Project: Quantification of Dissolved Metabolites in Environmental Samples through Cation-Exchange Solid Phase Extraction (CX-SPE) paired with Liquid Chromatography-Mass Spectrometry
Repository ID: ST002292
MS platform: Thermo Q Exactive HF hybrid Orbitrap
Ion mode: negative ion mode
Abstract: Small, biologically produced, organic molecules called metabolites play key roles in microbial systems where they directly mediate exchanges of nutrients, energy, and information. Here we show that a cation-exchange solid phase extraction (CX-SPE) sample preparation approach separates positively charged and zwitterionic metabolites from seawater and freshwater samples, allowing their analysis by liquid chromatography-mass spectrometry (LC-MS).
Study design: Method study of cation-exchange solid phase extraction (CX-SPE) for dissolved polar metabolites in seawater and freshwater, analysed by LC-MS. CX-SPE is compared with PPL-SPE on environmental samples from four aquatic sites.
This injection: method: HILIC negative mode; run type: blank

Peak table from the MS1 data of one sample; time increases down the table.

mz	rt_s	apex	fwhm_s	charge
135.019	22	4.0e4	30	-
126.030	23	4.2e4	19	-
176.094	24	7.0e4	30	-
158.035	24	6.7e4	19	-
242.105	24	6.5e4	22	-
119.043	24	5.2e4	22	-
215.105	24	5.1e4	21	-
219.088	24	5.0e4	9	-
195.067	24	4.9e4	12	-
240.100	24	4.7e4	17	-
144.043	24	4.6e4	6	-
107.060	24	3.8e4	19	-
227.294	24	6.3e4	4	-
145.983	24	4.4e4	21	-
61.006	24	4.3e4	4	-
285.271	24	3.9e4	14	-
188.094	25	1.3e5	19	-
169.052	25	1.2e5	11	-
134.059	25	1.1e5	19	-
230.105	25	9.8e4	12	-
255.100	25	9.0e4	22	-
61.004	25	6.9e4	24	-
251.105	25	6.5e4	12	-
232.084	25	4.9e4	10	-
226.085	25	4.6e4	18	-
199.098	26	4.2e4	27	-
250.145	26	4.2e4	25	-
227.289	28	5.9e4	4	-
167.053	29	1.1e5	9	-
143.070	30	5.9e4	17	-
281.249	31	5.5e4	37	-
96.019	31	3.6e4	9	-
96.969	32	5.3e4	81	-
117.091	33	1.5e5	81	-
61.005	33	4.5e4	7	-
177.041	33	3.7e4	8	-
212.134	34	5.2e4	8	-
312.012	35	8.2e4	24	-
255.100	35	4.5e4	6	-
215.082	35	4.4e4	25	-
